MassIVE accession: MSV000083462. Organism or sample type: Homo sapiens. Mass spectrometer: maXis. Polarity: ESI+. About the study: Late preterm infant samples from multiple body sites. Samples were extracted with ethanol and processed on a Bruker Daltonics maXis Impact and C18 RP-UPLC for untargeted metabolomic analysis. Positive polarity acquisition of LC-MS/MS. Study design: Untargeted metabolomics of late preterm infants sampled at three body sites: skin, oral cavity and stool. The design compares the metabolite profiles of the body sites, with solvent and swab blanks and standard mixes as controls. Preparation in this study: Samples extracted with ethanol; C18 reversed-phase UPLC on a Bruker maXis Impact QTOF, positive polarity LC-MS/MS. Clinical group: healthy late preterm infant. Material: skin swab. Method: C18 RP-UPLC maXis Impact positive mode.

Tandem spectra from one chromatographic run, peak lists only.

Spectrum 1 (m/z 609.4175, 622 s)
| m/z | rel. int. |
|---|---|
| 155.0791 | 26 |
| 174.0740 | 30 |
| 371.2480 | 21 |
| 380.2509 | 27 |
| 505.3004 | 22 |
| 609.4147 | 999 |

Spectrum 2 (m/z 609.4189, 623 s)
| m/z | rel. int. |
|---|---|
| 174.0723 | 34 |
| 175.0706 | 28 |
| 175.1321 | 19 |
| 203.0955 | 31 |
| 251.0541 | 18 |
| 305.0848 | 16 |
| 447.2920 | 27 |
| 496.8329 | 20 |
| 563.3958 | 19 |
| 609.4158 | 999 |

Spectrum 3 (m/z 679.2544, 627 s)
| m/z | rel. int. |
|---|---|
| 288.8827 | 77 |
| 290.8775 | 64 |
| 337.0450 | 46 |
| 337.1055 | 494 |
| 338.1060 | 135 |
| 365.1386 | 999 |
| 366.1429 | 289 |
| 367.1466 | 53 |
| 677.4084 | 118 |

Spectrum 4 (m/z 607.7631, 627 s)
| m/z | rel. int. |
|---|---|
| 99.0862 | 635 |
| 117.0912 | 613 |
| 174.0710 | 949 |
| 175.0684 | 497 |
| 203.0929 | 856 |
| 232.1152 | 866 |
| 233.1117 | 469 |
| 249.0695 | 436 |
| 262.1316 | 596 |
| 351.2304 | 441 |
| 365.1474 | 585 |
| 380.2486 | 430 |
| 389.2522 | 646 |
| 409.7700 | 502 |
| 447.2956 | 999 |
| 505.3419 | 591 |
| 563.3845 | 701 |

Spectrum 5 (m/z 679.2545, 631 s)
| m/z | rel. int. |
|---|---|
| 270.8721 | 58 |
| 288.8786 | 39 |
| 337.1064 | 660 |
| 338.1109 | 72 |
| 365.1395 | 999 |
| 366.1425 | 329 |
| 677.4114 | 107 |

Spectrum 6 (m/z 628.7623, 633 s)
| m/z | rel. int. |
|---|---|
| 286.8842 | 99 |
| 505.3331 | 46 |
| 563.3725 | 40 |
| 625.0379 | 53 |
| 628.7614 | 999 |

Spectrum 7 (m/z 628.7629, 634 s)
| m/z | rel. int. |
|---|---|
| 117.0903 | 34 |
| 174.0757 | 22 |
| 203.0920 | 22 |
| 232.1139 | 25 |
| 286.8823 | 24 |
| 625.0389 | 25 |
| 625.3805 | 30 |
| 626.0491 | 27 |
| 628.7650 | 999 |

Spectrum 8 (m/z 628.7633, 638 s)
| m/z | rel. int. |
|---|---|
| 99.0823 | 12 |
| 115.0800 | 11 |
| 161.0842 | 9 |
| 174.0706 | 18 |
| 203.0915 | 19 |
| 204.0994 | 10 |
| 232.1179 | 12 |
| 233.1146 | 15 |
| 233.1857 | 8 |
| 247.0506 | 12 |
| 249.0605 | 8 |
| 261.1364 | 9 |
| 286.8841 | 10 |
| 351.2238 | 8 |
| 389.2494 | 18 |
| 409.2765 | 10 |
| 438.2881 | 14 |
| 438.7874 | 13 |
| 447.2955 | 10 |
| 467.3086 | 8 |
| 496.3280 | 11 |
| 496.8285 | 9 |
| 505.3393 | 19 |
| 539.2722 | 11 |
| 563.3823 | 21 |
| 621.4221 | 22 |
| 622.4188 | 9 |
| 628.7637 | 999 |

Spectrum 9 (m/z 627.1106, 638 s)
| m/z | rel. int. |
|---|---|
| 117.0923 | 52 |
| 155.0771 | 32 |
| 174.0733 | 38 |
| 175.0691 | 38 |
| 186.1222 | 31 |
| 203.0930 | 35 |
| 204.0933 | 27 |
| 232.1132 | 38 |
| 249.0618 | 40 |
| 261.1371 | 61 |
| 290.1610 | 33 |
| 331.2118 | 30 |
| 342.2246 | 27 |
| 351.2327 | 30 |
| 371.2370 | 36 |
| 380.2468 | 28 |
| 389.2490 | 46 |
| 409.2700 | 44 |
| 438.2849 | 43 |
| 447.2980 | 82 |
| 448.2958 | 26 |
| 478.0045 | 44 |
| 496.3305 | 43 |
| 505.3364 | 31 |
| 542.0109 | 100 |
| 560.0311 | 44 |
| 563.3788 | 64 |
| 621.4245 | 47 |
| 623.0374 | 85 |
| 623.9189 | 27 |
| 624.0391 | 999 |
| 624.3870 | 28 |
| 625.0421 | 121 |
| 625.3815 | 25 |

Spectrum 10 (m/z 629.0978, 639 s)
| m/z | rel. int. |
|---|---|
| 99.0804 | 8 |
| 117.0910 | 17 |
| 174.0754 | 26 |
| 175.0732 | 8 |
| 186.1259 | 23 |
| 203.0947 | 9 |
| 232.1141 | 10 |
| 233.1129 | 10 |
| 247.0475 | 10 |
| 249.0602 | 8 |
| 286.8845 | 11 |
| 313.1993 | 10 |
| 351.2250 | 10 |
| 371.2433 | 12 |
| 379.2415 | 8 |
| 380.2481 | 11 |
| 389.2538 | 22 |
| 390.2495 | 8 |
| 409.2692 | 14 |
| 409.7758 | 9 |
| 438.2970 | 17 |
| 445.2758 | 10 |
| 447.2955 | 29 |
| 467.3188 | 10 |
| 467.8141 | 10 |
| 468.3176 | 11 |
| 496.3321 | 8 |
| 505.3369 | 18 |
| 516.3478 | 8 |
| 563.3822 | 19 |
| 564.3820 | 9 |
| 621.4260 | 20 |
| 622.4337 | 9 |
| 629.0986 | 999 |

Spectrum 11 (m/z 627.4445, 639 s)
| m/z | rel. int. |
|---|---|
| 87.0432 | 29 |
| 157.1201 | 30 |
| 174.0724 | 55 |
| 175.1344 | 54 |
| 186.1233 | 31 |
| 204.0935 | 28 |
| 232.1125 | 54 |
| 291.1581 | 42 |
| 313.2005 | 52 |
| 380.2477 | 66 |
| 389.2563 | 41 |
| 390.2667 | 34 |
| 395.9614 | 30 |
| 409.2729 | 37 |
| 438.2830 | 61 |
| 438.7963 | 46 |
| 447.2957 | 45 |
| 467.3130 | 52 |
| 478.0045 | 29 |
| 496.3373 | 43 |
| 505.3375 | 87 |
| 506.3440 | 31 |
| 525.3581 | 48 |
| 542.0182 | 95 |
| 554.3803 | 33 |
| 554.8749 | 37 |
| 563.3786 | 84 |
| 621.4185 | 54 |
| 622.4263 | 30 |
| 623.0351 | 36 |
| 624.0374 | 999 |
| 624.3825 | 80 |
| 625.0442 | 119 |

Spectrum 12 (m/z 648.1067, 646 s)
| m/z | rel. int. |
|---|---|
| 337.0523 | 75 |
| 337.1063 | 842 |
| 338.1084 | 270 |
| 389.2556 | 44 |
| 648.1140 | 999 |

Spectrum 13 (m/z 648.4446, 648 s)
| m/z | rel. int. |
|---|---|
| 262.1282 | 29 |
| 337.1078 | 452 |
| 338.1095 | 48 |
| 438.2925 | 29 |
| 447.2960 | 55 |
| 467.3148 | 47 |
| 496.3302 | 43 |
| 496.8359 | 45 |
| 505.3346 | 27 |
| 525.3470 | 29 |
| 563.3720 | 29 |
| 621.4255 | 28 |
| 648.4440 | 999 |

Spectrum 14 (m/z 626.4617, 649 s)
| m/z | rel. int. |
|---|---|
| 117.0919 | 21 |
| 477.0008 | 22 |
| 477.9928 | 27 |
| 478.9930 | 40 |
| 540.0101 | 38 |
| 541.0098 | 107 |
| 542.0092 | 21 |
| 559.0237 | 32 |
| 622.0331 | 33 |
| 623.0352 | 999 |
| 623.3806 | 22 |
| 624.0378 | 253 |

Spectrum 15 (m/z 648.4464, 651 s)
| m/z | rel. int. |
|---|---|
| 115.0796 | 12 |
| 117.0936 | 15 |
| 155.0790 | 11 |
| 157.1085 | 13 |
| 174.0731 | 10 |
| 175.1329 | 14 |
| 233.1747 | 13 |
| 249.0540 | 10 |
| 273.1794 | 12 |
| 331.2109 | 14 |
| 337.1049 | 195 |
| 338.1081 | 38 |
| 351.2265 | 17 |
| 351.7286 | 10 |
| 380.2461 | 17 |
| 380.7489 | 12 |
| 389.2513 | 19 |
| 400.2601 | 11 |
| 409.2686 | 33 |
| 429.2922 | 15 |
| 438.2891 | 12 |
| 438.7872 | 13 |
| 447.2943 | 34 |
| 467.3095 | 20 |
| 496.3331 | 19 |
| 496.8319 | 21 |
| 505.3385 | 18 |
| 525.3505 | 19 |
| 563.3829 | 26 |
| 621.4141 | 17 |
| 648.4454 | 999 |

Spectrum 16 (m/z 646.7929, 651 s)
| m/z | rel. int. |
|---|---|
| 117.0912 | 150 |
| 155.0801 | 304 |
| 174.0740 | 231 |
| 175.1345 | 107 |
| 203.0944 | 207 |
| 232.1114 | 275 |
| 233.1775 | 108 |
| 249.0665 | 177 |
| 261.1347 | 155 |
| 302.2101 | 101 |
| 313.2015 | 142 |
| 331.2092 | 112 |
| 337.1084 | 999 |
| 351.7290 | 116 |
| 380.2487 | 329 |
| 380.7560 | 104 |
| 387.2417 | 97 |
| 389.2551 | 310 |
| 409.2764 | 200 |
| 438.2918 | 318 |
| 438.7890 | 163 |
| 447.2903 | 328 |
| 467.3160 | 135 |
| 467.8083 | 111 |
| 496.3328 | 225 |
| 505.3376 | 329 |
| 506.3392 | 155 |
| 525.3499 | 97 |
| 563.3818 | 231 |
| 621.4245 | 287 |

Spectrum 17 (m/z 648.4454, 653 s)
| m/z | rel. int. |
|---|---|
| 117.0919 | 18 |
| 157.1039 | 20 |
| 157.1215 | 16 |
| 174.0733 | 13 |
| 175.1326 | 15 |
| 186.1252 | 12 |
| 313.2017 | 12 |
| 337.1068 | 145 |
| 338.1097 | 22 |
| 342.2184 | 11 |
| 342.7257 | 10 |
| 351.2245 | 13 |
| 371.2482 | 12 |
| 380.2504 | 18 |
| 380.7523 | 10 |
| 389.2543 | 43 |
| 409.2652 | 16 |
| 438.2923 | 18 |
| 438.7943 | 11 |
| 447.2979 | 33 |
| 467.3137 | 23 |
| 496.3287 | 13 |
| 496.8290 | 12 |
| 497.3435 | 12 |
| 503.3256 | 13 |
| 505.3400 | 28 |
| 525.3463 | 11 |
| 554.3716 | 12 |
| 563.3788 | 19 |
| 621.4219 | 20 |
| 648.4445 | 999 |

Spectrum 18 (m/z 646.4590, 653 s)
| m/z | rel. int. |
|---|---|
| 117.0922 | 373 |
| 157.1262 | 214 |
| 174.0753 | 341 |
| 175.1316 | 231 |
| 186.1248 | 237 |
| 203.0945 | 682 |
| 232.1198 | 384 |
| 233.1733 | 220 |
| 247.0468 | 211 |
| 261.1364 | 259 |
| 313.2034 | 378 |
| 331.2124 | 291 |
| 337.1039 | 999 |
| 342.2222 | 360 |
| 351.2239 | 434 |
| 380.2493 | 447 |
| 389.2541 | 598 |
| 390.2601 | 237 |
| 409.2737 | 667 |
| 409.7683 | 358 |
| 438.2897 | 570 |
| 438.7896 | 319 |
| 447.2932 | 403 |
| 467.3074 | 449 |
| 467.8137 | 524 |
| 487.3253 | 242 |
| 496.3308 | 365 |
| 505.3338 | 485 |
| 554.3824 | 321 |
| 554.8752 | 311 |
| 563.3842 | 563 |
| 564.3848 | 285 |
| 583.9027 | 283 |
| 621.4269 | 373 |

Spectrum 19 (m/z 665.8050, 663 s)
| m/z | rel. int. |
|---|---|
| 351.2274 | 494 |
| 409.2707 | 699 |
| 438.2928 | 746 |
| 438.7816 | 470 |
| 447.2900 | 999 |
| 467.3192 | 699 |
| 621.4254 | 664 |
| 663.4585 | 723 |

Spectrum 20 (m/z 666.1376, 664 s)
| m/z | rel. int. |
|---|---|
| 175.1302 | 404 |
| 186.1232 | 542 |
| 203.0914 | 872 |
| 215.1454 | 622 |
| 232.1158 | 414 |
| 244.1662 | 473 |
| 313.1969 | 436 |
| 371.2466 | 484 |
| 380.2505 | 441 |
| 389.2586 | 999 |
| 390.2568 | 462 |
| 409.2623 | 957 |
| 438.2955 | 664 |
| 438.7957 | 441 |
| 447.2968 | 978 |
| 467.3128 | 701 |
| 467.8073 | 478 |
| 496.3358 | 951 |
| 505.3329 | 839 |
| 506.3428 | 553 |
| 525.3414 | 553 |
| 525.8549 | 553 |
| 554.8711 | 425 |
| 563.3818 | 606 |
| 621.4232 | 877 |
| 663.4733 | 542 |

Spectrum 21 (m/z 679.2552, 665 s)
| m/z | rel. int. |
|---|---|
| 288.8817 | 92 |
| 290.8778 | 61 |
| 337.1064 | 473 |
| 338.1082 | 119 |
| 365.1392 | 999 |
| 366.1423 | 318 |
| 677.4119 | 87 |
| 677.4681 | 39 |

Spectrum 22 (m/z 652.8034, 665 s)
| m/z | rel. int. |
|---|---|
| 108.0875 | 106 |
| 117.0906 | 58 |
| 137.1079 | 53 |
| 157.1263 | 43 |
| 175.1349 | 72 |
| 177.1241 | 33 |
| 233.1769 | 39 |
| 337.1063 | 999 |
| 338.1092 | 211 |
| 447.2986 | 45 |
| 505.3356 | 35 |
| 563.3839 | 47 |
| 621.4200 | 43 |
| 649.1133 | 63 |

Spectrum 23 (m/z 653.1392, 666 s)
| m/z | rel. int. |
|---|---|
| 87.0456 | 72 |
| 108.0856 | 165 |
| 117.0914 | 133 |
| 137.1080 | 60 |
| 157.1230 | 55 |
| 166.1293 | 52 |
| 175.1291 | 77 |
| 233.1793 | 38 |
| 331.2122 | 49 |
| 337.1065 | 999 |
| 338.1129 | 206 |
| 389.2552 | 70 |
| 447.2963 | 99 |
| 505.3342 | 57 |
| 621.4169 | 57 |
| 649.7703 | 36 |

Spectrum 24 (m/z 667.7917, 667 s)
| m/z | rel. int. |
|---|---|
| 99.0815 | 12 |
| 117.0908 | 25 |
| 157.1045 | 15 |
| 174.0701 | 22 |
| 175.1341 | 15 |
| 186.1273 | 13 |
| 203.0957 | 18 |
| 206.1403 | 13 |
| 313.2002 | 14 |
| 329.1868 | 11 |
| 342.2213 | 12 |
| 351.2252 | 18 |
| 371.2401 | 15 |
| 380.2481 | 29 |
| 389.2533 | 35 |
| 409.2640 | 38 |
| 409.7753 | 19 |
| 429.2838 | 14 |
| 438.2891 | 28 |
| 438.7974 | 37 |
| 439.2975 | 11 |
| 447.2950 | 38 |
| 467.3085 | 30 |
| 467.8094 | 21 |
| 495.3232 | 10 |
| 496.3308 | 20 |
| 496.8329 | 18 |
| 505.3380 | 39 |
| 506.3481 | 11 |
| 525.3586 | 17 |
| 525.8478 | 14 |
| 563.3801 | 23 |
| 564.3807 | 10 |
| 621.4203 | 44 |
| 641.4316 | 13 |
| 667.7917 | 999 |

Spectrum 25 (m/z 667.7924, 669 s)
| m/z | rel. int. |
|---|---|
| 117.0917 | 27 |
| 175.0688 | 12 |
| 175.1325 | 23 |
| 186.1243 | 16 |
| 203.0910 | 12 |
| 215.1481 | 11 |
| 232.1148 | 12 |
| 262.1328 | 11 |
| 313.2008 | 13 |
| 342.2230 | 16 |
| 371.2376 | 17 |
| 380.2467 | 37 |
| 380.7547 | 23 |
| 389.2545 | 45 |
| 409.2685 | 39 |
| 409.7733 | 25 |
| 438.2920 | 36 |
| 438.7823 | 13 |
| 439.2917 | 14 |
| 447.2963 | 52 |
| 448.3013 | 12 |
| 467.3118 | 34 |
| 468.3195 | 12 |
| 496.3349 | 26 |
| 505.3332 | 36 |
| 506.3402 | 13 |
| 525.3521 | 14 |
| 525.8525 | 12 |
| 554.3763 | 15 |
| 554.8789 | 12 |
| 563.3758 | 36 |
| 621.4203 | 40 |
| 667.7914 | 999 |

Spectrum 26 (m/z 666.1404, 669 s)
| m/z | rel. int. |
|---|---|
| 117.0922 | 533 |
| 157.1088 | 219 |
| 174.0737 | 346 |
| 175.1359 | 406 |
| 186.1229 | 307 |
| 203.0948 | 362 |
| 215.1479 | 293 |
| 232.1145 | 268 |
| 273.1897 | 238 |
| 322.2036 | 238 |
| 342.2238 | 300 |
| 351.2260 | 365 |
| 371.2460 | 395 |
| 380.2500 | 420 |
| 389.2488 | 528 |
| 409.2647 | 999 |
| 409.7763 | 321 |
| 438.2882 | 676 |
| 438.7969 | 397 |
| 447.2970 | 669 |
| 467.3163 | 856 |
| 467.8140 | 397 |
| 487.3329 | 217 |
| 496.3323 | 542 |
| 496.8241 | 254 |
| 505.3385 | 653 |
| 525.3581 | 512 |
| 525.8555 | 251 |
| 554.3749 | 323 |
| 561.3707 | 247 |
| 563.3795 | 519 |
| 621.4209 | 388 |
| 622.4091 | 231 |
| 662.8135 | 231 |
| 663.4623 | 224 |

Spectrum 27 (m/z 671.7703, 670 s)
| m/z | rel. int. |
|---|---|
| 247.0474 | 46 |
| 249.0580 | 35 |
| 250.8595 | 34 |
| 268.8783 | 31 |
| 270.8727 | 53 |
| 286.8809 | 118 |
| 288.8845 | 44 |
| 305.0991 | 36 |
| 365.1359 | 37 |
| 389.2479 | 37 |
| 447.3033 | 33 |
| 483.2273 | 33 |
| 505.3451 | 31 |
| 597.3113 | 44 |
| 621.4189 | 58 |
| 667.7892 | 170 |
| 668.1247 | 999 |
| 668.4581 | 891 |
| 668.7937 | 361 |
| 669.1288 | 69 |
| 669.4387 | 54 |

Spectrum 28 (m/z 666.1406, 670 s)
| m/z | rel. int. |
|---|---|
| 117.0920 | 388 |
| 155.0795 | 285 |
| 157.1222 | 297 |
| 175.1314 | 263 |
| 186.1251 | 207 |
| 203.0962 | 339 |
| 261.1352 | 239 |
| 313.2001 | 261 |
| 342.2193 | 243 |
| 351.2248 | 272 |
| 380.2474 | 520 |
| 380.7452 | 265 |
| 389.2538 | 546 |
| 409.2699 | 593 |
| 410.2650 | 232 |
| 429.2890 | 301 |
| 438.2889 | 783 |
| 438.7885 | 490 |
| 447.2963 | 999 |
| 448.3069 | 296 |
| 467.3061 | 533 |
| 467.8097 | 509 |
| 496.3273 | 480 |
| 496.8330 | 488 |
| 505.3393 | 551 |
| 525.3629 | 348 |
| 525.8615 | 196 |
| 563.3817 | 593 |
| 583.3967 | 245 |
| 621.4208 | 580 |
| 622.4220 | 216 |

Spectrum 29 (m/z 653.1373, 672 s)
| m/z | rel. int. |
|---|---|
| 87.0447 | 43 |
| 99.0813 | 82 |
| 108.0875 | 240 |
| 115.0769 | 56 |
| 117.0906 | 119 |
| 137.1093 | 50 |
| 157.1251 | 113 |
| 166.1315 | 58 |
| 175.1360 | 60 |
| 195.1534 | 44 |
| 233.1769 | 47 |
| 331.2101 | 35 |
| 337.1065 | 999 |
| 338.1095 | 147 |
| 339.1107 | 47 |
| 389.2538 | 58 |
| 447.2993 | 89 |
| 487.3327 | 32 |
| 505.3379 | 72 |
| 545.3684 | 32 |
| 563.3932 | 121 |
| 621.4297 | 88 |

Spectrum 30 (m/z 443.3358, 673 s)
| m/z | rel. int. |
|---|---|
| 149.0616 | 60 |
| 389.1764 | 73 |
| 399.2420 | 62 |
| 441.3279 | 85 |
| 443.3372 | 999 |

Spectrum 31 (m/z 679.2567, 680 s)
| m/z | rel. int. |
|---|---|
| 117.0916 | 39 |
| 175.1311 | 42 |
| 290.8736 | 54 |
| 337.1045 | 407 |
| 338.1110 | 75 |
| 365.1371 | 999 |
| 366.1410 | 190 |
| 367.1441 | 65 |
| 389.2474 | 40 |
| 409.2609 | 42 |
| 438.2909 | 44 |
| 467.3086 | 38 |
| 467.8164 | 57 |
| 505.3326 | 71 |
| 554.3756 | 39 |
| 676.7950 | 118 |
| 677.1183 | 104 |
| 677.4227 | 127 |

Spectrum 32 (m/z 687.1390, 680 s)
| m/z | rel. int. |
|---|---|
| 186.1226 | 30 |
| 233.1739 | 21 |
| 371.2428 | 36 |
| 380.7579 | 27 |
| 389.2526 | 37 |
| 390.2533 | 19 |
| 409.2676 | 36 |
| 409.7678 | 32 |
| 438.2895 | 51 |
| 447.2919 | 46 |
| 467.3068 | 56 |
| 467.8101 | 30 |
| 496.3258 | 29 |
| 496.8370 | 20 |
| 505.3395 | 45 |
| 506.3347 | 20 |
| 525.8549 | 21 |
| 554.3779 | 21 |
| 554.8715 | 20 |
| 621.4255 | 29 |
| 679.4691 | 32 |
| 687.1389 | 999 |

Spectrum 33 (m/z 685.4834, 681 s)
| m/z | rel. int. |
|---|---|
| 115.0743 | 356 |
| 117.0930 | 923 |
| 174.0689 | 339 |
| 175.1327 | 635 |
| 186.1223 | 390 |
| 331.2078 | 347 |
| 380.7494 | 377 |
| 389.2558 | 999 |
| 409.2677 | 699 |
| 409.7848 | 351 |
| 438.2860 | 787 |
| 438.7977 | 360 |
| 447.2945 | 576 |
| 467.3104 | 322 |
| 467.8163 | 368 |
| 496.3351 | 343 |
| 497.3320 | 339 |
| 505.3331 | 588 |
| 525.3580 | 724 |
| 554.3685 | 385 |
| 554.8814 | 343 |
| 563.3743 | 491 |
| 621.4161 | 948 |
| 679.4585 | 432 |

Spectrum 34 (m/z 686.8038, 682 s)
| m/z | rel. int. |
|---|---|
| 87.0440 | 17 |
| 99.0821 | 22 |
| 117.0933 | 65 |
| 157.1040 | 37 |
| 233.1720 | 27 |
| 255.1613 | 18 |
| 313.2009 | 22 |
| 337.1068 | 29 |
| 342.2179 | 22 |
| 351.2293 | 17 |
| 380.2492 | 36 |
| 380.7442 | 21 |
| 389.2503 | 28 |
| 409.2727 | 42 |
| 409.7722 | 24 |
| 438.2911 | 52 |
| 438.7921 | 28 |
| 447.2965 | 68 |
| 448.2961 | 22 |
| 467.3075 | 45 |
| 496.3345 | 56 |
| 496.8287 | 29 |
| 497.3454 | 16 |
| 505.3412 | 34 |
| 525.3533 | 25 |
| 525.8624 | 20 |
| 554.3785 | 29 |
| 563.3696 | 57 |
| 564.3902 | 20 |
| 583.3767 | 16 |
| 583.4071 | 23 |
| 583.8887 | 18 |
| 621.4174 | 32 |
| 679.4639 | 65 |
| 680.4734 | 22 |
| 686.8045 | 999 |

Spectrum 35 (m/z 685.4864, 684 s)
| m/z | rel. int. |
|---|---|
| 117.0927 | 411 |
| 157.1040 | 241 |
| 157.1258 | 221 |
| 175.1354 | 533 |
| 186.1273 | 335 |
| 215.1449 | 239 |
| 232.1111 | 210 |
| 233.1771 | 214 |
| 313.1992 | 294 |
| 337.1058 | 239 |
| 351.2239 | 360 |
| 351.7291 | 257 |
| 380.2439 | 353 |
| 380.7519 | 217 |
| 389.2549 | 539 |
| 409.2701 | 509 |
| 409.7696 | 421 |
| 438.2911 | 531 |
| 438.7932 | 253 |
| 447.2969 | 999 |
| 448.2959 | 168 |
| 467.3097 | 644 |
| 467.8099 | 274 |
| 487.3356 | 174 |
| 495.3270 | 196 |
| 496.3340 | 335 |
| 505.3410 | 652 |
| 525.3592 | 403 |
| 525.8518 | 488 |
| 554.3795 | 235 |
| 563.3682 | 270 |
| 583.3946 | 456 |
| 621.4256 | 592 |
| 679.4635 | 584 |
| 680.4663 | 282 |

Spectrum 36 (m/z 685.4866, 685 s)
| m/z | rel. int. |
|---|---|
| 81.0320 | 252 |
| 99.0792 | 211 |
| 117.0896 | 348 |
| 157.1084 | 264 |
| 175.1326 | 407 |
| 215.1486 | 234 |
| 233.1799 | 245 |
| 313.2051 | 218 |
| 331.2172 | 241 |
| 351.2291 | 419 |
| 371.2424 | 307 |
| 380.2470 | 478 |
| 389.2509 | 637 |
| 400.2625 | 191 |
| 409.2685 | 721 |
| 438.2957 | 639 |
| 438.7910 | 260 |
| 447.2926 | 999 |
| 448.2967 | 299 |
| 466.3094 | 221 |
| 467.3089 | 840 |
| 467.8133 | 310 |
| 496.3319 | 761 |
| 496.8246 | 195 |
| 505.3371 | 605 |
| 525.3579 | 238 |
| 525.8576 | 187 |
| 554.3725 | 327 |
| 563.3832 | 511 |
| 564.3835 | 372 |
| 583.4010 | 225 |
| 621.4221 | 650 |
| 679.4611 | 612 |

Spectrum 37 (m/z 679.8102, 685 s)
| m/z | rel. int. |
|---|---|
| 115.0772 | 59 |
| 117.0935 | 59 |
| 157.1039 | 74 |
| 157.1214 | 85 |
| 175.1355 | 107 |
| 186.1235 | 108 |
| 233.1760 | 65 |
| 337.1068 | 325 |
| 338.1069 | 83 |
| 351.2282 | 67 |
| 365.1380 | 999 |
| 366.1397 | 274 |
| 371.2397 | 105 |
| 380.2461 | 217 |
| 380.7496 | 114 |
| 389.2510 | 145 |
| 409.2664 | 200 |
| 409.7693 | 69 |
| 438.2877 | 202 |
| 438.7902 | 106 |
| 445.2756 | 52 |
| 447.2920 | 183 |
| 466.2985 | 59 |
| 467.3067 | 204 |
| 496.3298 | 217 |
| 496.8360 | 111 |
| 505.3342 | 98 |
| 525.3530 | 105 |
| 525.8573 | 86 |
| 554.3695 | 98 |
| 554.8739 | 60 |
| 563.3819 | 54 |
| 583.3990 | 63 |
| 603.4111 | 60 |
| 621.4185 | 83 |
| 677.4103 | 101 |

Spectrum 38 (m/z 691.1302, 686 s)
| m/z | rel. int. |
|---|---|
| 87.0442 | 24 |
| 203.0939 | 34 |
| 249.0594 | 24 |
| 307.1075 | 25 |
| 366.1476 | 24 |
| 423.1927 | 34 |
| 563.3765 | 30 |
| 597.3180 | 25 |
| 655.3674 | 24 |
| 679.4639 | 26 |
| 687.1429 | 106 |
| 687.4709 | 999 |
| 687.8080 | 706 |
| 688.1381 | 390 |
| 688.4799 | 111 |
| 688.8108 | 60 |

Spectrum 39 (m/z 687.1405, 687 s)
| m/z | rel. int. |
|---|---|
| 87.0441 | 10 |
| 99.0812 | 11 |
| 117.0932 | 33 |
| 157.1035 | 12 |
| 175.0697 | 15 |
| 175.1347 | 19 |
| 186.1273 | 18 |
| 247.0494 | 11 |
| 331.2104 | 10 |
| 337.1044 | 14 |
| 351.2260 | 17 |
| 371.2417 | 25 |
| 380.2470 | 32 |
| 380.7498 | 15 |
| 389.2516 | 32 |
| 390.2579 | 12 |
| 409.2708 | 29 |
| 409.7660 | 19 |
| 429.2848 | 14 |
| 438.2883 | 45 |
| 438.7849 | 14 |
| 447.2942 | 38 |
| 448.3008 | 13 |
| 467.3118 | 49 |
| 467.8147 | 23 |
| 496.3280 | 26 |
| 505.3354 | 28 |
| 506.3417 | 10 |
| 525.3564 | 11 |
| 525.8523 | 18 |
| 554.3748 | 12 |
| 563.3825 | 27 |
| 564.3792 | 11 |
| 621.4193 | 46 |
| 679.4634 | 24 |
| 687.1389 | 999 |

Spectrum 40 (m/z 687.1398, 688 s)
| m/z | rel. int. |
|---|---|
| 115.0739 | 10 |
| 117.0916 | 22 |
| 175.1357 | 18 |
| 233.1726 | 10 |
| 313.1980 | 12 |
| 337.1072 | 10 |
| 351.7291 | 13 |
| 371.2414 | 11 |
| 380.2478 | 26 |
| 380.7492 | 13 |
| 389.2533 | 45 |
| 409.2713 | 45 |
| 409.7711 | 23 |
| 438.2903 | 35 |
| 438.7933 | 28 |
| 439.2914 | 10 |
| 447.2933 | 42 |
| 448.3011 | 12 |
| 467.3114 | 31 |
| 467.8085 | 15 |
| 496.3325 | 25 |
| 496.8360 | 22 |
| 505.3397 | 37 |
| 506.3409 | 15 |
| 525.3469 | 15 |
| 525.8607 | 14 |
| 554.3754 | 21 |
| 563.3787 | 24 |
| 564.3837 | 10 |
| 583.3952 | 11 |
| 621.4202 | 25 |
| 622.4158 | 12 |
| 679.4617 | 42 |
| 680.4695 | 12 |
| 687.1385 | 999 |
